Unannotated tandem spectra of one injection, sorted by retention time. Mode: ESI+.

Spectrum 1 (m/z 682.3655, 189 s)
103.0192|7
104.0187|5
105.0670|11
107.0476|6
143.0859|5
147.0477|12
169.0870|6
183.1123|5
186.9578|6
191.0677|8
235.0998|14
246.1429|5
265.0779|9
271.0429|5
293.1222|5
315.2341|7
323.1554|5
325.0664|6
337.1018|45
338.1030|17
341.1529|6
341.1867|6
360.8911|7
365.1335|100
365.6581|6
366.1384|55
367.1969|9
374.7277|5
375.1011|5
397.2396|9
402.9183|7
440.7037|6
629.3489|20
631.3538|8
650.6709|6
656.6486|7

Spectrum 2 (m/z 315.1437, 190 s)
105.0324|35
105.0668|12
106.0349|6
107.0467|60
108.0496|6
115.0538|4
133.0631|35
139.1091|4
149.0580|100
150.0619|12
173.0910|5
177.0882|13
191.1053|11
194.0695|4
202.1037|6
211.0733|7
225.0865|6
237.0872|12
238.0901|5
253.0900|5
279.1570|5
295.1271|9
313.1612|14

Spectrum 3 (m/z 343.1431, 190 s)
105.0313|38
106.0346|6
122.0352|10
133.0628|13
133.0865|5
137.0577|25
139.0742|7
147.0430|5
148.0439|5
163.0734|100
164.0761|11
183.0988|6
295.1282|13
311.0937|7

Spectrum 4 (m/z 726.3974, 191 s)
99.0237|10
103.0192|54
117.0335|6
133.0621|6
137.0579|17
145.0677|12
147.0458|44
148.0470|7
163.0732|12
189.0887|13
190.0934|6
191.0735|29
221.1129|7
233.1186|9
235.0956|23
236.0972|6
237.1034|6
279.1230|13
295.1318|16
323.1489|13
327.1556|44
328.1603|7
337.0981|7
345.1668|16
346.1658|9
365.1353|13
367.1720|18
411.2080|9
499.2527|7
631.3326|12
632.3220|6
673.3797|100
673.4658|6
674.3835|33
675.3740|18
713.3663|12

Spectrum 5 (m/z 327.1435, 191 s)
91.0551|9
94.0424|9
99.0429|10
103.0542|33
105.0689|16
112.0813|9
115.0534|13
121.0619|13
122.0334|39
131.0488|21
133.0632|50
137.0580|100
143.0408|10
147.0779|17
151.0732|24
155.1026|14
163.0735|90
163.1272|10
165.0850|11
166.0809|9
189.0864|14
203.1022|13
227.1538|9
249.2658|9
254.1486|9
263.1066|16
267.2707|16
277.1239|15
279.1963|9
285.2750|16
286.0917|10
287.2834|9
295.1289|37
296.1306|11
308.9089|12
325.1956|71

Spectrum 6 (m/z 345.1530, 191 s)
94.0399|6
96.0394|5
101.0414|4
102.0646|5
105.0318|19
106.0350|5
115.0528|5
117.0639|7
122.0344|20
124.0793|4
133.0627|14
133.0828|14
135.0779|4
137.0579|87
138.0612|10
139.0753|7
145.0641|4
147.0462|19
151.0740|7
155.0969|4
163.0732|100
164.0767|15
177.1154|4
181.0450|8
188.0769|4
189.0907|7
191.0682|6
203.1043|6
227.1269|4
235.1069|5
263.1068|6
295.1332|10
296.1309|5
327.1572|10

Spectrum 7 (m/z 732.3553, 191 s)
105.0657|19
135.0727|18
149.0422|23
159.0796|18
177.0587|23
177.0958|18
186.0728|20
187.1102|18
198.9674|17
208.1775|18
211.0790|22
228.1407|17
243.0678|18
247.0859|23
255.0686|19
291.1501|20
353.1788|19
367.1989|18
380.0307|23
391.2067|24
405.1817|29
471.5347|18
505.9715|18
524.1819|18
554.8328|22
555.2216|20
555.3106|18
579.1985|19
583.3399|25
595.3126|18
671.3263|18
683.4189|23
713.3748|100
714.3752|23
715.3727|22
728.4296|18

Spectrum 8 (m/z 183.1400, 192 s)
96.0173|4
125.0554|9
153.0536|17
156.1363|100
157.1391|11
163.0262|4
171.0592|6
181.0476|42

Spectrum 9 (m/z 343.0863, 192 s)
91.0588|5
96.0583|5
105.0322|70
106.0344|9
109.0261|6
114.1005|5
128.0429|4
133.0622|4
137.0588|6
140.0416|5
149.0579|10
150.9805|9
154.9813|4
160.9759|4
163.0733|100
164.0749|11
164.1000|4
181.0477|39
265.0132|9
283.0283|9
283.0754|4
292.0714|4
312.1110|4
325.0895|20
326.0935|5
341.1951|4

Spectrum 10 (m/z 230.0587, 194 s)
105.0321|46
149.0583|100
150.0608|13
160.9881|5
179.0005|8
197.0094|7
207.0489|5
211.0940|56
212.0977|15
215.0191|4

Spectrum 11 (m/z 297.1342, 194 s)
107.0498|8
131.0488|11
133.0618|15
154.0744|6
165.0679|12
166.0770|6
177.0880|10
181.0640|7
189.0700|7
190.0728|6
191.0794|7
193.1147|13
194.0689|8
197.0579|10
199.0720|6
201.0676|7
205.1024|6
210.0674|6
211.0717|19
218.0718|8
219.0753|13
223.0741|24
225.0871|10
231.0829|6
237.0908|35
238.0964|6
251.1103|15
251.1402|8
252.1107|6
253.1238|6
257.2430|15
261.1848|11
275.2529|10
279.1352|100
280.1388|16
295.1828|8

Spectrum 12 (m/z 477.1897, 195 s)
151.0378|6
181.0658|5
185.0936|5
191.0835|6
194.0651|8
195.0759|5
198.0663|5
199.0752|12
205.1012|6
211.0743|7
212.0780|4
213.0828|4
219.0774|5
220.0834|9
223.0724|14
224.0762|6
225.0909|5
233.0770|5
234.0945|6
237.0885|10
238.0943|6
246.0999|5
249.0881|5
250.0975|7
251.1053|8
261.1221|5
267.1528|6
279.1343|46
280.1387|21
297.1456|100
298.1494|20
299.1510|6
303.1342|4
313.0925|5
315.1561|5
405.1768|8

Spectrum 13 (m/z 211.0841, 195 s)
105.0314|39
106.0354|8
109.1000|5
149.0578|100
150.0601|18
151.0624|5

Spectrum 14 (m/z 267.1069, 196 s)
95.0811|18
105.0352|24
121.1026|19
129.0687|20
141.0646|31
147.1165|20
153.0520|18
161.1325|20
162.1309|19
165.0868|18
166.9996|20
173.1024|22
176.1025|18
181.0574|20
182.0378|19
187.0994|23
189.0872|20
192.1092|27
193.0997|17
205.1069|26
207.0861|19
216.1614|20
223.1297|17
225.0255|17
231.1342|28
235.1000|20
240.1661|20
243.0493|18
245.0461|52
245.0838|21
249.1467|18
251.1127|26
252.1630|20
265.0999|24
265.1398|100
265.2466|18

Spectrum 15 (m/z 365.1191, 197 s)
106.0360|25
123.0444|27
127.1088|22
149.0222|24
164.0758|22
167.0612|22
167.1024|24
175.0908|26
179.1550|23
195.0993|35
196.0978|27
205.0854|23
205.1261|23
213.0131|27
213.0770|29
243.0966|100
249.0463|23
251.1213|74
265.1397|45
267.1572|23
272.0735|27
277.1075|26
280.1141|26
284.0309|24
287.0983|23
291.1550|47
293.1327|47
294.1241|27
298.1133|29
309.1662|37
311.2021|23
327.1203|27
331.0841|26
337.1567|28
345.1045|24
363.1750|41

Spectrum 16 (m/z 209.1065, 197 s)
105.0314|41
105.0637|9
106.0319|7
107.0854|13
109.0647|8
111.0440|8
111.0776|9
116.0563|8
119.0852|6
121.0665|7
131.0806|6
132.0902|8
133.1095|6
135.1144|7
136.1146|9
138.0653|8
144.0580|9
145.1055|8
147.1155|15
149.0581|100
149.0933|8
153.1200|8
163.1104|11
164.1137|6
165.0424|10
165.1267|8
169.1182|7
181.0333|7
190.0919|7
191.1046|24
192.1120|9
192.1312|10
207.0957|9

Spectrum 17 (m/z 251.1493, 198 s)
103.0498|59
123.0797|62
125.0572|68
137.0789|56
138.1330|59
139.0763|74
145.1003|59
149.0957|59
151.0686|59
153.0692|62
160.0818|59
173.0997|76
175.1434|59
180.0795|59
187.1402|71
192.0623|65
192.0981|59
195.0929|100
200.0908|76
205.0843|59
206.0802|62
212.0653|56
217.0714|62
229.0760|59
230.0578|56
233.1441|56
249.1045|65
249.1457|62

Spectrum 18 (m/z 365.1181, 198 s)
102.9671|25
110.9770|26
139.1091|24
141.0811|26
143.1049|25
145.0667|25
149.0204|41
149.1297|24
167.0663|25
185.1140|24
186.1244|27
191.1043|25
196.1033|37
205.0625|24
213.0914|52
221.1048|26
227.1060|28
243.0904|55
251.1228|86
252.1295|29
259.0468|28
264.1047|28
273.1403|25
282.0792|25
291.1589|29
291.1888|26
293.1372|25
295.0864|26
303.1668|25
309.1649|100
310.1694|66
313.1833|25
323.1017|25
331.1817|25
363.1716|78
363.2009|67

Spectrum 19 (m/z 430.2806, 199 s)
85.0266|5
116.9640|5
131.1047|27
133.0842|32
133.1112|5
151.0720|6
161.1140|7
175.1311|24
177.1109|22
179.1123|5
181.0493|5
184.0839|6
185.1086|6
211.0935|6
219.1551|9
221.1378|7
233.0764|9
247.1267|5
249.0681|5
259.1107|5
260.1935|5
267.1570|5
269.1006|9
275.1878|5
297.1047|5
299.1197|5
307.1294|5
307.2061|8
336.2299|5
343.1775|6
369.2497|17
371.2248|6
377.2260|8
413.2722|100
414.2750|34
427.8809|9

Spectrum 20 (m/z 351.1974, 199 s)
102.0833|27
113.9625|30
120.0807|26
127.0707|24
137.0610|21
137.0928|22
149.1296|27
151.0983|28
153.0888|23
174.0662|27
183.1042|28
191.1376|26
193.1328|22
209.1137|23
242.0429|22
247.1266|23
249.0932|26
259.1011|24
266.1441|27
287.1621|22
293.1314|46
293.1693|40
295.1546|24
295.2297|24
312.1602|28
316.2376|30
321.2068|23
333.1528|22
333.1924|33
334.2060|69
335.1007|24
349.1217|24
349.1925|100

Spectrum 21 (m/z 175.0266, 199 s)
87.8714|6
88.0202|23
90.0153|7
94.9663|6
105.0270|7
109.0997|10
111.0964|6
115.0518|11
118.0610|12
119.0828|6
122.0077|100
123.0066|11
123.0399|6
131.0798|5
131.9280|5
132.0833|8
143.0693|5
150.0107|8
152.0721|8
155.1079|6
173.0761|6

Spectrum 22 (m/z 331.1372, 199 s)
105.0325|52
119.0503|5
133.0983|7
137.0583|11
149.0579|100
150.0629|6
151.0736|22
163.0757|6
165.0676|8
167.0997|6
178.0752|7
182.0672|6
189.0906|14
189.1254|7
195.0802|9
199.0811|5
210.0623|5
213.1096|9
221.0708|6
223.0722|7
226.0704|5
226.1213|5
227.1023|11
232.1219|5
237.0936|8
249.0863|8
253.1214|18
255.1041|13
277.1831|9
281.1172|6
285.1104|23
287.1245|46
288.1339|7
301.1415|7
313.1407|10
314.1425|10

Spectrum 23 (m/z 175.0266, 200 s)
88.0197|10
97.0632|7
99.0014|6
105.0321|14
107.0414|6
109.0996|10
110.0052|5
122.0078|100
123.0024|5
124.0020|15
133.0608|6
138.1026|6
141.0740|7
150.0050|6
155.1038|7
155.1348|5
158.0007|5
160.9835|5
164.0757|7
167.9953|6
173.1242|5

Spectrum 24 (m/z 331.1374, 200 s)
91.0512|7
105.0312|35
105.0694|15
109.0985|10
118.0420|5
122.0363|5
149.0577|100
150.0633|6
151.0722|11
153.1257|7
165.0688|6
167.0823|5
168.0558|6
169.0664|6
181.0648|5
189.0893|9
191.1413|5
192.0870|8
194.0872|5
195.1272|5
197.0566|6
204.0899|5
207.1031|5
210.0635|6
213.1060|7
225.1089|5
227.0989|7
250.0921|7
255.0987|9
275.1581|5
277.1811|10
281.1145|9
285.1069|8
287.1242|20
301.0725|6
313.1449|11

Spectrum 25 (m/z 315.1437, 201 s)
105.0321|7
107.0476|5
115.0530|5
149.0578|10
211.0727|29
212.0741|5
225.0894|16
237.0886|11
241.0830|7
279.1358|100
280.1390|18
297.1465|10

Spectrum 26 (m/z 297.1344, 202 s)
105.0306|37
107.0470|18
111.1173|8
115.0512|10
117.0371|7
123.0399|7
128.9353|7
131.0471|18
161.0546|15
171.1095|9
175.0801|7
177.0879|21
182.0752|8
189.1308|7
193.0802|7
199.0716|11
200.0776|8
210.0634|7
210.0952|9
211.0733|100
212.0788|7
216.0764|9
223.0745|10
225.0904|26
237.0899|38
241.0855|9
243.1359|7
253.1204|9
257.2428|9
269.0874|7
275.1446|16
279.1358|97
280.1392|13
293.1588|11
295.1449|8
295.1876|12

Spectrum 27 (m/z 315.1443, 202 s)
105.0321|28
115.0526|6
116.0622|4
128.0597|6
132.0528|5
149.0583|55
165.0676|4
177.0892|7
199.0747|6
211.0731|24
212.0766|8
225.0886|16
237.0861|7
238.0907|4
241.0847|13
253.1175|4
279.1362|100
280.1392|11
297.1456|12
313.1610|12

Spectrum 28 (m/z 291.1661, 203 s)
101.0585|9
111.0428|19
129.0531|23
183.0989|12
201.1104|100
202.1136|7
273.1669|25
274.1707|5

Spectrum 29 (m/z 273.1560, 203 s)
91.0701|12
101.0581|21
105.0323|35
106.0362|14
107.0826|13
111.0428|45
112.0456|14
113.0649|13
119.0177|11
129.0538|55
130.0507|11
131.1049|11
137.0928|23
141.0669|16
147.0803|12
147.1116|21
149.0570|100
150.0605|19
156.9976|13
159.0069|12
169.0508|12
169.0870|15
183.0880|13
189.0214|13
195.0078|11
201.1080|19
207.0659|14
209.0677|12
215.1510|12
219.1354|13
221.1561|13
237.1433|20
257.0701|22
258.2632|14
271.1198|18
271.2508|13

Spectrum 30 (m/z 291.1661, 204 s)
101.0580|7
111.0422|21
129.0532|24
130.0567|6
183.1002|8
201.1102|100
202.1140|16
273.1667|22
274.1711|8

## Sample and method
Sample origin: Homo sapiens
Instrument: maXis
This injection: material: skin swab
Dataset: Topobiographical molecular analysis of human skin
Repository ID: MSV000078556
